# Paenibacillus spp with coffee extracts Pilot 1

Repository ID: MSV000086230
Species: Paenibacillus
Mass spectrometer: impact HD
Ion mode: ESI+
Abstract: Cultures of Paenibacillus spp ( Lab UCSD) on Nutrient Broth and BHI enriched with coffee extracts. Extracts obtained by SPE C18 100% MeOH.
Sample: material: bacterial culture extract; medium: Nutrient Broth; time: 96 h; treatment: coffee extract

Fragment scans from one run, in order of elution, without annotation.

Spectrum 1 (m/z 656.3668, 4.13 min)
mz | RA
----- | -----
229.1341 | 1.00
281.1331 | 0.45
70.0228 | 0.15
230.1373 | 0.14
183.1242 | 0.07
282.1360 | 0.04

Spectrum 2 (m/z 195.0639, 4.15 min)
mz | RA
----- | -----
138.0353 | 1.00
195.0638 | 0.27
110.0360 | 0.24
123.0098 | 0.19
83.0203 | 0.09
139.0383 | 0.05
109.0045 | 0.04

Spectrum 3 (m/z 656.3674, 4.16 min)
mz | RA
----- | -----
229.1334 | 1.00
281.1334 | 0.56
70.0218 | 0.22
230.1370 | 0.20
282.1371 | 0.10
120.0469 | 0.07
183.1249 | 0.07
195.0621 | 0.06
156.0727 | 0.05
129.0732 | 0.05
157.0699 | 0.04
171.0507 | 0.04

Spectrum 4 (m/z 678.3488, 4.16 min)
mz | RA
----- | -----
678.3500 | 1.00
565.2586 | 0.38
229.1326 | 0.17
495.2532 | 0.17
566.2670 | 0.13
110.0356 | 0.11
136.0420 | 0.07
86.0556 | 0.06
159.0651 | 0.06
422.1935 | 0.06
675.3690 | 0.06
171.0487 | 0.06
211.1195 | 0.06
129.0727 | 0.06

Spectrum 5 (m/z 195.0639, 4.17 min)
mz | RA
----- | -----
138.0352 | 1.00
110.0362 | 0.27
195.0639 | 0.27
123.0098 | 0.16
83.0205 | 0.08
139.0376 | 0.04

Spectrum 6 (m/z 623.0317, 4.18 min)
mz | RA
----- | -----
540.0032 | 1.00
623.0314 | 0.80
477.9844 | 0.38
558.0132 | 0.33
475.9882 | 0.23
393.9608 | 0.20
455.9813 | 0.19
413.9688 | 0.16
331.9402 | 0.13
415.9648 | 0.12
541.0047 | 0.10
351.9494 | 0.09
457.9771 | 0.07
289.9284 | 0.06

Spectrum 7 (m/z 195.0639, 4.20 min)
mz | RA
----- | -----
138.0355 | 1.00
195.0636 | 0.26
110.0361 | 0.26
123.0097 | 0.13
83.0205 | 0.06
109.0046 | 0.04

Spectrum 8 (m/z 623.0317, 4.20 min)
mz | RA
----- | -----
540.0032 | 1.00
623.0316 | 0.80
477.9844 | 0.37
558.0152 | 0.35
393.9623 | 0.23
475.9889 | 0.22
455.9813 | 0.20
413.9685 | 0.14
415.9662 | 0.13
331.9413 | 0.12
541.0072 | 0.11
351.9492 | 0.10
289.9286 | 0.07
457.9776 | 0.06

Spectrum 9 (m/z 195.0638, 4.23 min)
mz | RA
----- | -----
138.0353 | 1.00
110.0360 | 0.28
195.0637 | 0.27
123.0092 | 0.16
83.0201 | 0.07
109.0039 | 0.05
139.0371 | 0.04

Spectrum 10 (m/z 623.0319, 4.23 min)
mz | RA
----- | -----
540.0032 | 1.00
623.0321 | 0.81
477.9838 | 0.40
558.0142 | 0.34
393.9616 | 0.24
475.9874 | 0.23
455.9829 | 0.20
413.9685 | 0.16
415.9654 | 0.15
331.9420 | 0.13
351.9490 | 0.11
541.0069 | 0.09
289.9288 | 0.09
457.9778 | 0.06

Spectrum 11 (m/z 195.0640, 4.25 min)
mz | RA
----- | -----
138.0353 | 1.00
110.0359 | 0.29
195.0635 | 0.29
123.0099 | 0.16
83.0204 | 0.06
109.0045 | 0.04

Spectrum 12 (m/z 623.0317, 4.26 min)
mz | RA
----- | -----
540.0030 | 1.00
623.0320 | 0.79
477.9843 | 0.37
558.0145 | 0.32
475.9886 | 0.25
393.9620 | 0.23
455.9808 | 0.21
413.9692 | 0.14
331.9407 | 0.13
415.9648 | 0.12
351.9483 | 0.09
541.0062 | 0.08
457.9775 | 0.07
289.9282 | 0.07

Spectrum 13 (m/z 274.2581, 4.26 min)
mz | RA
----- | -----
274.2576 | 1.00
88.0370 | 0.19
256.2448 | 0.19
106.0502 | 0.17
218.0871 | 0.16
110.0357 | 0.13
70.0217 | 0.12
105.0344 | 0.08
191.0622 | 0.08
84.0416 | 0.07
233.1134 | 0.07
205.0776 | 0.06
204.0711 | 0.06
117.0394 | 0.06

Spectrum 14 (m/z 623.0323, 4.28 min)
mz | RA
----- | -----
540.0029 | 1.00
623.0315 | 0.73
477.9837 | 0.39
558.0146 | 0.34
475.9887 | 0.25
393.9616 | 0.24
455.9808 | 0.22
413.9695 | 0.16
415.9641 | 0.16
331.9416 | 0.16
289.9282 | 0.09
541.0062 | 0.09
351.9487 | 0.08
457.9777 | 0.06

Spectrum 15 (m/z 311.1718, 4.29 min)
mz | RA
----- | -----
209.0943 | 1.00
153.0257 | 0.27
111.0089 | 0.18
191.0831 | 0.16
181.0977 | 0.14
237.0949 | 0.13
110.0366 | 0.12
129.0700 | 0.12
98.9382 | 0.11
210.0984 | 0.10
70.0220 | 0.10
84.0410 | 0.09
181.0239 | 0.07
166.1319 | 0.07

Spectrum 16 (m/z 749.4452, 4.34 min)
mz | RA
----- | -----
749.4444 | 1.00
636.3584 | 0.24
637.3644 | 0.09
523.2693 | 0.05
590.3512 | 0.04
592.3300 | 0.02
705.4172 | 0.02
638.3613 | 0.02
524.2823 | 0.02
618.3420 | 0.02
477.2659 | 0.02
479.2439 | 0.01
195.0624 | 0.01
591.3609 | 0.01

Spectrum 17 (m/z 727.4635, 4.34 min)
mz | RA
----- | -----
412.2364 | 1.00
394.2251 | 0.72
483.2762 | 0.49
313.1630 | 0.45
295.1497 | 0.33
413.2387 | 0.22
395.2269 | 0.18
72.0383 | 0.17
484.2799 | 0.15
157.1052 | 0.13
314.1643 | 0.13
384.2401 | 0.11
185.1049 | 0.09
86.0564 | 0.09

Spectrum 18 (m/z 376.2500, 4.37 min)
mz | RA
----- | -----
376.2496 | 1.00
302.1719 | 0.36
292.1870 | 0.32
209.1062 | 0.22
293.1734 | 0.17
275.1591 | 0.13
218.1076 | 0.10
303.1757 | 0.09
208.1223 | 0.06
294.1744 | 0.04
125.0379 | 0.04
358.2385 | 0.04
126.0227 | 0.04
219.0925 | 0.03

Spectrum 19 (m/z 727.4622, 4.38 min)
mz | RA
----- | -----
398.2332 | 1.00
412.2369 | 0.39
394.2264 | 0.25
399.2368 | 0.25
483.2757 | 0.18
313.1619 | 0.17
376.2501 | 0.15
295.1509 | 0.15
484.2826 | 0.08
395.2274 | 0.07
400.2399 | 0.07
416.2071 | 0.07
413.2412 | 0.07
136.0461 | 0.06

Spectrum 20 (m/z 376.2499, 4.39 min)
mz | RA
----- | -----
376.2498 | 1.00
302.1721 | 0.42
292.1869 | 0.37
209.1062 | 0.30
293.1732 | 0.19
275.1590 | 0.17
218.1075 | 0.11
303.1755 | 0.09
208.1222 | 0.08
125.0381 | 0.05
294.1755 | 0.05
210.1090 | 0.04
219.0932 | 0.04
126.0228 | 0.04

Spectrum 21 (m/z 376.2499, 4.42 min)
mz | RA
----- | -----
376.2492 | 1.00
302.1718 | 0.43
292.1870 | 0.37
209.1063 | 0.29
275.1593 | 0.19
293.1726 | 0.19
218.1066 | 0.13
208.1223 | 0.09
303.1759 | 0.08
125.0383 | 0.05
219.0922 | 0.05
126.0226 | 0.05
210.1077 | 0.04
294.1749 | 0.04

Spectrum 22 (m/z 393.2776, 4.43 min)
mz | RA
----- | -----
376.2495 | 1.00
377.2524 | 0.27
302.1724 | 0.14
292.1871 | 0.12
293.1731 | 0.10
209.1060 | 0.07
120.0469 | 0.06
275.1589 | 0.04
378.2565 | 0.04

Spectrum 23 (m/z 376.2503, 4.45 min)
mz | RA
----- | -----
376.2491 | 1.00
302.1720 | 0.45
292.1872 | 0.39
209.1060 | 0.36
275.1602 | 0.18
218.1083 | 0.16
293.1791 | 0.15
303.1754 | 0.13
126.0227 | 0.08
110.0357 | 0.08
208.1218 | 0.07
98.9389 | 0.07
120.0470 | 0.06
276.1635 | 0.06

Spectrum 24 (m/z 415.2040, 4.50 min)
mz | RA
----- | -----
119.0520 | 1.00
120.0548 | 0.12
135.0487 | 0.12
107.0500 | 0.10
91.0162 | 0.06
371.1989 | 0.04
259.1064 | 0.04

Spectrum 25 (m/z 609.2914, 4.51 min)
mz | RA
----- | -----
195.0641 | 1.00
119.0518 | 0.61
135.0493 | 0.28
196.0668 | 0.11
138.0347 | 0.07
120.0551 | 0.06
437.1874 | 0.05
107.0496 | 0.05

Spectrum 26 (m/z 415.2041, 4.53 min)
mz | RA
----- | -----
119.0518 | 1.00
120.0548 | 0.16
107.0498 | 0.14
135.0499 | 0.13
371.1998 | 0.11
91.0166 | 0.06
110.0348 | 0.05
117.0350 | 0.05
353.1910 | 0.05
259.1042 | 0.05
136.0507 | 0.04

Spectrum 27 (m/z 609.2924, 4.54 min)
mz | RA
----- | -----
195.0642 | 1.00
119.0522 | 0.73
135.0496 | 0.23
196.0668 | 0.13
120.0534 | 0.08
138.0352 | 0.08
437.1872 | 0.06
107.0498 | 0.05
136.0525 | 0.04

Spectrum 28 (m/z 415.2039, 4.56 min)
mz | RA
----- | -----
119.0518 | 1.00
353.1860 | 0.23
107.0495 | 0.14
371.1984 | 0.13
120.0537 | 0.13
135.0498 | 0.11
110.0364 | 0.09
259.1017 | 0.08
241.0909 | 0.07
129.0709 | 0.07
409.1442 | 0.07
84.0407 | 0.06
259.0684 | 0.05
354.1942 | 0.05

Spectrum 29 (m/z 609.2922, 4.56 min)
mz | RA
----- | -----
195.0641 | 1.00
119.0519 | 0.49
135.0484 | 0.30
196.0649 | 0.16
437.1822 | 0.10
197.1024 | 0.08
129.0735 | 0.08
136.0501 | 0.05
371.2074 | 0.05
107.0509 | 0.05
353.1910 | 0.05
110.0330 | 0.05
197.0750 | 0.05
432.2440 | 0.05

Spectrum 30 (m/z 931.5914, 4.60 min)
mz | RA
----- | -----
931.5906 | 1.00
818.5020 | 0.05
155.0534 | 0.03
182.0916 | 0.03
195.0621 | 0.02
325.1969 | 0.02
295.1843 | 0.02
819.5073 | 0.02
927.6012 | 0.02
438.2838 | 0.02
377.1678 | 0.02
927.5136 | 0.02
772.4987 | 0.01
928.5842 | 0.01

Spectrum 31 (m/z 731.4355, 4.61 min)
mz | RA
----- | -----
731.4342 | 1.00
618.3466 | 0.30
619.3502 | 0.07
505.2608 | 0.06
572.3428 | 0.05
437.2637 | 0.04
459.2512 | 0.03
86.0585 | 0.02
324.1745 | 0.02
506.2689 | 0.02
600.3372 | 0.02
229.1405 | 0.02
620.3527 | 0.02
195.0677 | 0.02

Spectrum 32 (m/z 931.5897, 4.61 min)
mz | RA
----- | -----
931.5908 | 1.00
377.1707 | 0.12
325.1974 | 0.09
438.2895 | 0.07
818.5024 | 0.06
378.1742 | 0.05
439.2907 | 0.04
195.0611 | 0.02
86.0562 | 0.02
302.1373 | 0.02
326.2017 | 0.02
155.0522 | 0.02
268.1404 | 0.02
819.5031 | 0.02

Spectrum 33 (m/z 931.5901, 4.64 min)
mz | RA
----- | -----
931.5897 | 1.00
377.1715 | 0.11
325.1984 | 0.11
438.2871 | 0.10
378.1782 | 0.06
439.2903 | 0.05
818.5151 | 0.05
928.5623 | 0.04
326.2059 | 0.03
86.0580 | 0.02
155.0525 | 0.02
490.2599 | 0.02
302.1407 | 0.02
819.4961 | 0.02

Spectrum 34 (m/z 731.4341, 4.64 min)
mz | RA
----- | -----
731.4338 | 1.00
618.3500 | 0.24
619.3479 | 0.09
572.3427 | 0.07
195.0623 | 0.06
505.2620 | 0.05
437.2626 | 0.04
520.3097 | 0.03
407.2129 | 0.03
120.0482 | 0.03
70.0227 | 0.03
519.2523 | 0.03
437.1633 | 0.02
460.2474 | 0.02

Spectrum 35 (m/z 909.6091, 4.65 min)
mz | RA
----- | -----
295.1868 | 1.00
477.3033 | 0.92
576.3726 | 0.86
182.0930 | 0.75
394.2625 | 0.66
665.4229 | 0.64
495.3167 | 0.62
478.3011 | 0.38
594.3896 | 0.33
577.3792 | 0.27
296.1912 | 0.24
666.4263 | 0.24
366.2681 | 0.18
154.0945 | 0.17

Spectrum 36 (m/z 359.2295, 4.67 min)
mz | RA
----- | -----
359.2300 | 1.00
292.9673 | 0.14
110.0361 | 0.13
274.9609 | 0.09
98.9375 | 0.08
84.0411 | 0.07
116.9515 | 0.07
115.0492 | 0.06
70.0230 | 0.06
256.9502 | 0.05
103.0207 | 0.05
123.0209 | 0.05
159.0656 | 0.05

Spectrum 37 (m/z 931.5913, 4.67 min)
mz | RA
----- | -----
931.5886 | 1.00
377.1727 | 0.16
325.1994 | 0.15
438.2898 | 0.11
378.1746 | 0.08
818.5106 | 0.07
86.0578 | 0.06
927.5653 | 0.06
928.5501 | 0.05
302.1388 | 0.03
439.2973 | 0.03
929.5609 | 0.03
819.5045 | 0.03
552.3842 | 0.03

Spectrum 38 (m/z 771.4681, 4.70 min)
mz | RA
----- | -----
320.1473 | 1.00
155.0522 | 0.20
321.1513 | 0.19
86.0583 | 0.16
339.2137 | 0.14
70.0228 | 0.11
223.0849 | 0.07
340.2178 | 0.07
127.0530 | 0.05
452.3008 | 0.04
279.1564 | 0.04
183.1273 | 0.04

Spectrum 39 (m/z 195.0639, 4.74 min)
mz | RA
----- | -----
138.0352 | 1.00
110.0362 | 0.28
195.0638 | 0.25
123.0096 | 0.17
83.0201 | 0.08
139.0390 | 0.05
109.0044 | 0.05

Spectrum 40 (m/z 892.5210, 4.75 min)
mz | RA
----- | -----
892.5206 | 1.00
745.4530 | 0.12
746.4526 | 0.05
747.4530 | 0.01
320.1500 | 0.01
545.3705 | 0.01
477.3052 | 0.01
439.2910 | 0.01
568.3240 | 0.01
455.2294 | 0.01

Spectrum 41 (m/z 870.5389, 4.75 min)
mz | RA
----- | -----
325.1994 | 1.00
438.2892 | 0.91
320.1466 | 0.87
439.2921 | 0.24
86.0570 | 0.23
551.3795 | 0.17
155.0526 | 0.16
321.1508 | 0.15
297.2045 | 0.12
326.2035 | 0.12
433.2361 | 0.10
410.2935 | 0.06
552.3809 | 0.06
223.0895 | 0.05

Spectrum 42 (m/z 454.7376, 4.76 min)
mz | RA
----- | -----
381.2001 | 1.00
381.6999 | 0.50
352.6901 | 0.42
120.0479 | 0.33
454.7365 | 0.29
353.1914 | 0.21
358.1963 | 0.11
382.2036 | 0.09
332.1762 | 0.09
110.0343 | 0.09
330.1859 | 0.09
155.0514 | 0.09
121.0501 | 0.08
358.7012 | 0.07

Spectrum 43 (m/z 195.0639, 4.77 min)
mz | RA
----- | -----
138.0354 | 1.00
195.0638 | 0.26
110.0361 | 0.24
123.0095 | 0.17
83.0203 | 0.09
109.0041 | 0.06
139.0381 | 0.05

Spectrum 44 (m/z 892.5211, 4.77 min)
mz | RA
----- | -----
892.5225 | 1.00
745.4494 | 0.14
746.4493 | 0.04
320.1465 | 0.01
86.0564 | 0.01
545.3506 | 0.01
455.2299 | 0.01
155.0518 | 0.01
747.4677 | 0.01
195.0638 | 0.01
681.3927 | 0.01

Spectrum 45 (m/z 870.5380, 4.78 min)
mz | RA
----- | -----
320.1475 | 1.00
325.1991 | 0.93
438.2896 | 0.82
86.0570 | 0.30
439.2932 | 0.20
155.0525 | 0.19
326.2020 | 0.18
551.3767 | 0.14
321.1521 | 0.13
297.2037 | 0.11
433.2375 | 0.11
223.0867 | 0.07
254.1933 | 0.06
552.3813 | 0.06

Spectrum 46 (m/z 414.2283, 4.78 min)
mz | RA
----- | -----
414.2277 | 1.00
396.2187 | 0.40
397.2193 | 0.12
329.1623 | 0.11
133.0355 | 0.06
335.1453 | 0.06
119.0515 | 0.06
330.1624 | 0.05
120.0499 | 0.05
353.1517 | 0.04
182.9266 | 0.04
104.9568 | 0.04
317.1302 | 0.04
129.0721 | 0.04

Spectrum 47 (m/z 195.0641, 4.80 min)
mz | RA
----- | -----
138.0354 | 1.00
110.0360 | 0.28
195.0639 | 0.24
123.0096 | 0.17
83.0202 | 0.09
139.0385 | 0.04
109.0039 | 0.04

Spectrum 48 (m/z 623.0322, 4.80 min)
mz | RA
----- | -----
540.0037 | 1.00
623.0316 | 0.80
477.9850 | 0.40
558.0137 | 0.34
393.9610 | 0.24
475.9882 | 0.22
455.9819 | 0.20
413.9691 | 0.15
415.9641 | 0.14
331.9409 | 0.13
351.9491 | 0.10
541.0051 | 0.10
289.9276 | 0.07
457.9780 | 0.06

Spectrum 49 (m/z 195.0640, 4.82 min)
mz | RA
----- | -----
138.0353 | 1.00
195.0636 | 0.26
110.0361 | 0.25
123.0097 | 0.16
83.0202 | 0.08
109.0045 | 0.04

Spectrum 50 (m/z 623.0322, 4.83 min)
mz | RA
----- | -----
540.0033 | 1.00
623.0314 | 0.79
477.9842 | 0.38
558.0134 | 0.31
475.9882 | 0.24
455.9809 | 0.23
393.9612 | 0.23
413.9687 | 0.14
331.9416 | 0.13
415.9645 | 0.13
351.9487 | 0.09
541.0055 | 0.09
289.9283 | 0.08
457.9767 | 0.06

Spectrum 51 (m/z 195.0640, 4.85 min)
mz | RA
----- | -----
138.0354 | 1.00
110.0360 | 0.27
195.0635 | 0.24
123.0100 | 0.14
83.0206 | 0.06
109.0047 | 0.05
139.0390 | 0.05

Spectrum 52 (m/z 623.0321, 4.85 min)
mz | RA
----- | -----
540.0033 | 1.00
623.0315 | 0.80
477.9838 | 0.36
558.0141 | 0.29
393.9616 | 0.23
475.9884 | 0.22
455.9823 | 0.18
413.9684 | 0.15
415.9644 | 0.14
331.9411 | 0.13
541.0055 | 0.09
351.9489 | 0.08
289.9275 | 0.06
457.9752 | 0.05

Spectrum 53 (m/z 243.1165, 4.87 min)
mz | RA
----- | -----
98.9384 | 1.00
116.9517 | 0.40
120.0477 | 0.16
134.9653 | 0.15
154.0421 | 0.09
124.0580 | 0.08
152.9773 | 0.07
98.0227 | 0.05
70.0227 | 0.05
71.9107 | 0.04

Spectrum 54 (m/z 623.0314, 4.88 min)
mz | RA
----- | -----
540.0029 | 1.00
623.0305 | 0.76
477.9836 | 0.40
558.0146 | 0.31
393.9615 | 0.26
475.9882 | 0.26
413.9688 | 0.19
455.9809 | 0.18
415.9642 | 0.14
331.9408 | 0.13
351.9480 | 0.09
541.0047 | 0.08
289.9288 | 0.08
457.9775 | 0.07

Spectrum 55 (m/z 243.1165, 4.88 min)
mz | RA
----- | -----
98.9382 | 1.00
116.9526 | 0.42
134.9660 | 0.17
154.0447 | 0.09
152.9797 | 0.08
124.0528 | 0.07
120.0500 | 0.06
243.1174 | 0.05
172.0862 | 0.05
102.9305 | 0.05
156.9748 | 0.04

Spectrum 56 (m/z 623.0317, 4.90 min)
mz | RA
----- | -----
540.0042 | 1.00
623.0316 | 0.77
477.9847 | 0.45
558.0152 | 0.35
475.9894 | 0.25
455.9807 | 0.24
393.9616 | 0.24
413.9702 | 0.18
331.9416 | 0.17
415.9644 | 0.15
351.9503 | 0.12
541.0062 | 0.10
289.9285 | 0.09
457.9781 | 0.07

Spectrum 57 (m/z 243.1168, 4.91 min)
mz | RA
----- | -----
98.9383 | 1.00
116.9522 | 0.40
134.9658 | 0.32
120.0460 | 0.23
154.0438 | 0.15
152.9767 | 0.08
176.9802 | 0.06
139.9707 | 0.06
98.0232 | 0.05
157.9856 | 0.04

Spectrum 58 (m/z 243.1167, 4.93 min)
mz | RA
----- | -----
98.9383 | 1.00
116.9514 | 0.37
134.9649 | 0.18
152.9783 | 0.14
154.0456 | 0.12
120.0490 | 0.12
70.0222 | 0.05
124.0528 | 0.05
84.0399 | 0.04
103.0185 | 0.04

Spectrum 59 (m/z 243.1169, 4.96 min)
mz | RA
----- | -----
98.9382 | 1.00
116.9519 | 0.35
120.0487 | 0.13
134.9648 | 0.10
152.9778 | 0.06
154.0446 | 0.05

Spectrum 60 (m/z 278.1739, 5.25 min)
mz | RA
----- | -----
148.9942 | 1.00
117.0356 | 0.24
218.0867 | 0.24
203.0631 | 0.18
105.0347 | 0.17
191.0605 | 0.15
179.0586 | 0.14
233.1126 | 0.10
155.0577 | 0.10
149.9973 | 0.09
205.0781 | 0.08
120.9951 | 0.08
128.9233 | 0.07
91.0161 | 0.06

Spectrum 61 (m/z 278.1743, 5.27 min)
mz | RA
----- | -----
148.9942 | 1.00
191.0617 | 0.22
120.9945 | 0.17
149.9964 | 0.13
233.1134 | 0.13
204.0694 | 0.11
205.0780 | 0.10
218.0837 | 0.08
117.0361 | 0.07
91.0153 | 0.07
120.0471 | 0.06
179.0563 | 0.06
203.0626 | 0.05
105.0323 | 0.05

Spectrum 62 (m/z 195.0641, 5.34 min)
mz | RA
----- | -----
138.0354 | 1.00
195.0639 | 0.24
110.0363 | 0.24
123.0100 | 0.15
83.0198 | 0.06
109.0051 | 0.05
139.0389 | 0.04

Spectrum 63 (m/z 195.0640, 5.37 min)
mz | RA
----- | -----
138.0353 | 1.00
110.0360 | 0.25
195.0637 | 0.24
123.0094 | 0.21
83.0207 | 0.09
109.0051 | 0.05

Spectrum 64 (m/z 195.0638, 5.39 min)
mz | RA
----- | -----
138.0352 | 1.00
195.0632 | 0.29
110.0360 | 0.24
123.0097 | 0.19
83.0197 | 0.07
109.0040 | 0.05
139.0375 | 0.05

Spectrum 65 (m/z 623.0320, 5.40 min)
mz | RA
----- | -----
540.0038 | 1.00
623.0319 | 0.82
477.9853 | 0.38
558.0145 | 0.32
475.9870 | 0.23
455.9814 | 0.22
393.9622 | 0.21
413.9675 | 0.14
415.9654 | 0.14
331.9407 | 0.13
351.9487 | 0.10
541.0049 | 0.09
289.9283 | 0.07
353.9456 | 0.06

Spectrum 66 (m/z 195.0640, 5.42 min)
mz | RA
----- | -----
138.0354 | 1.00
110.0363 | 0.25
195.0636 | 0.20
123.0096 | 0.18
83.0201 | 0.08

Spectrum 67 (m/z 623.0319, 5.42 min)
mz | RA
----- | -----
540.0031 | 1.00
623.0317 | 0.83
477.9849 | 0.36
558.0143 | 0.29
393.9626 | 0.25
475.9892 | 0.21
455.9817 | 0.20
415.9637 | 0.13
413.9703 | 0.13
331.9411 | 0.13
541.0085 | 0.09
351.9498 | 0.08
457.9792 | 0.07
289.9278 | 0.06

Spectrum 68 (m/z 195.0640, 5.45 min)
mz | RA
----- | -----
138.0350 | 1.00
110.0363 | 0.28
195.0643 | 0.27
123.0097 | 0.18
83.0202 | 0.10

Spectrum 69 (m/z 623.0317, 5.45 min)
mz | RA
----- | -----
540.0031 | 1.00
623.0314 | 0.88
477.9849 | 0.41
558.0157 | 0.35
393.9616 | 0.26
475.9883 | 0.22
455.9818 | 0.20
415.9659 | 0.14
331.9422 | 0.14
413.9702 | 0.13
541.0071 | 0.08
351.9495 | 0.08
289.9287 | 0.07
457.9794 | 0.07

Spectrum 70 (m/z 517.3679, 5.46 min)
mz | RA
----- | -----
517.3680 | 1.00
186.9693 | 0.05
104.9568 | 0.04
123.0858 | 0.03
268.9817 | 0.02
128.9207 | 0.02
228.9643 | 0.02
86.0576 | 0.02
187.9738 | 0.01

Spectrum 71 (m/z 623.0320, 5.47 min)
mz | RA
----- | -----
540.0033 | 1.00
623.0316 | 0.85
477.9838 | 0.44
558.0136 | 0.34
475.9887 | 0.28
393.9627 | 0.25
455.9829 | 0.23
413.9692 | 0.18
331.9418 | 0.15
415.9641 | 0.15
541.0056 | 0.11
351.9486 | 0.11
289.9271 | 0.09
457.9782 | 0.07

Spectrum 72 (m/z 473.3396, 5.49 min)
mz | RA
----- | -----
473.3398 | 1.00
251.0293 | 0.35
307.0959 | 0.30
363.1596 | 0.16
252.0350 | 0.05
195.0616 | 0.04
128.9206 | 0.03
104.9573 | 0.03
176.0371 | 0.03

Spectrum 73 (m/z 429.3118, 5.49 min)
mz | RA
----- | -----
429.3106 | 1.00
104.9556 | 0.20
182.9241 | 0.08
186.9714 | 0.08
128.9203 | 0.04
120.0457 | 0.04

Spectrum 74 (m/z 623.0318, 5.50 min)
mz | RA
----- | -----
540.0035 | 1.00
623.0317 | 0.83
477.9852 | 0.39
558.0153 | 0.34
393.9624 | 0.27
475.9891 | 0.24
455.9818 | 0.20
413.9701 | 0.17
331.9422 | 0.15
415.9649 | 0.14
351.9484 | 0.10
289.9275 | 0.09
541.0077 | 0.08
287.9320 | 0.05

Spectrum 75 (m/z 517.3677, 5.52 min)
mz | RA
----- | -----
517.3680 | 1.00
186.9696 | 0.17
104.9566 | 0.11
446.3988 | 0.10
123.0815 | 0.08
128.9208 | 0.07
228.9643 | 0.06
363.1657 | 0.06
444.3765 | 0.05
188.9484 | 0.04

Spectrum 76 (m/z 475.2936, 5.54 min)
mz | RA
----- | -----
251.0288 | 1.00
307.0950 | 0.86
363.1612 | 0.59
473.3397 | 0.48
308.0976 | 0.27
364.1652 | 0.22
252.0317 | 0.18
104.9555 | 0.06
176.0393 | 0.05

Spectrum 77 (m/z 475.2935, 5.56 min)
mz | RA
----- | -----
251.0288 | 1.00
307.0955 | 0.77
363.1621 | 0.62
308.1003 | 0.19
364.1623 | 0.18
252.0326 | 0.10
473.3404 | 0.09

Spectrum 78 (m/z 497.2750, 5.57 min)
mz | RA
----- | -----
497.2757 | 1.00
441.2106 | 0.30
186.9737 | 0.22
104.9562 | 0.18
442.2145 | 0.18
128.9209 | 0.08
264.9417 | 0.07
172.9545 | 0.07
195.0652 | 0.06
110.0360 | 0.04

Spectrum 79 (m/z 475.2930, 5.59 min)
mz | RA
----- | -----
251.0282 | 1.00
307.0943 | 0.78
363.1614 | 0.63
364.1637 | 0.20
308.0996 | 0.20
252.0316 | 0.12

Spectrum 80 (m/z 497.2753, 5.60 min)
mz | RA
----- | -----
497.2738 | 1.00
441.2080 | 0.31
442.2161 | 0.14
186.9700 | 0.12
104.9561 | 0.09
385.1430 | 0.08
268.9822 | 0.04
166.9794 | 0.03
155.0535 | 0.03

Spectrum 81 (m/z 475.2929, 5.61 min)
mz | RA
----- | -----
251.0289 | 1.00
307.0952 | 0.79
363.1618 | 0.52
308.0980 | 0.19
364.1643 | 0.16
252.0325 | 0.14

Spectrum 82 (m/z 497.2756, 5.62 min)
mz | RA
----- | -----
497.2744 | 1.00
441.2078 | 0.41
442.2141 | 0.12
186.9699 | 0.09
104.9556 | 0.06
385.1437 | 0.05
182.9243 | 0.03
443.2166 | 0.03
195.0599 | 0.02
235.0262 | 0.02
173.0672 | 0.02

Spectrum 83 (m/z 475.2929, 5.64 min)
mz | RA
----- | -----
251.0284 | 1.00
307.0959 | 0.76
363.1606 | 0.46
308.0997 | 0.22
252.0329 | 0.16
364.1644 | 0.15

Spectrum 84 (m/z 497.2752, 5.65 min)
mz | RA
----- | -----
497.2744 | 1.00
441.2108 | 0.33
186.9713 | 0.14
104.9561 | 0.12
442.2119 | 0.09
385.1441 | 0.05
172.9547 | 0.05
80.9070 | 0.04
268.9868 | 0.04
182.9269 | 0.04

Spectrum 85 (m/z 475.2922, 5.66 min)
mz | RA
----- | -----
251.0283 | 1.00
307.0953 | 0.77
363.1609 | 0.54
308.0985 | 0.19
252.0320 | 0.11
364.1636 | 0.11

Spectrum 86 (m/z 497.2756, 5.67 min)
mz | RA
----- | -----
497.2758 | 1.00
441.2101 | 0.42
186.9699 | 0.15
104.9568 | 0.13
442.2164 | 0.13
268.9806 | 0.07
443.2176 | 0.04
309.1035 | 0.04
210.0269 | 0.04
195.0685 | 0.03
172.9500 | 0.03

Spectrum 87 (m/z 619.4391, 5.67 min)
mz | RA
----- | -----
540.0034 | 1.00
619.4379 | 0.77
477.9844 | 0.36
558.0149 | 0.34
393.9612 | 0.25
455.9816 | 0.24
475.9887 | 0.22
331.9406 | 0.15
415.9672 | 0.13
413.9686 | 0.13
351.9507 | 0.12
541.0067 | 0.09
289.9269 | 0.07
457.9756 | 0.06

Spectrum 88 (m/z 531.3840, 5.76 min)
mz | RA
----- | -----
531.3840 | 1.00
363.1614 | 0.18
307.0970 | 0.10
228.9631 | 0.08
251.0303 | 0.05
123.0836 | 0.04
214.9437 | 0.04
419.2258 | 0.04
458.3951 | 0.03
104.9566 | 0.03
186.9718 | 0.03
364.1637 | 0.02
128.9204 | 0.02
308.0984 | 0.01

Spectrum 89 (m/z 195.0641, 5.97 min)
mz | RA
----- | -----
138.0353 | 1.00
195.0637 | 0.26
110.0367 | 0.24
123.0096 | 0.15
83.0206 | 0.07
139.0379 | 0.06
109.0036 | 0.05

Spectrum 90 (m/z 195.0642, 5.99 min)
mz | RA
----- | -----
138.0354 | 1.00
110.0362 | 0.27
195.0643 | 0.25
123.0098 | 0.11
83.0193 | 0.08
139.0394 | 0.05

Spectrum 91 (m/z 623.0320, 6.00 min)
mz | RA
----- | -----
540.0041 | 1.00
623.0300 | 0.87
477.9854 | 0.42
558.0145 | 0.37
393.9621 | 0.23
455.9812 | 0.22
475.9886 | 0.21
415.9649 | 0.16
331.9418 | 0.13
413.9716 | 0.13
541.0083 | 0.11
351.9481 | 0.09
228.9618 | 0.08
289.9293 | 0.07
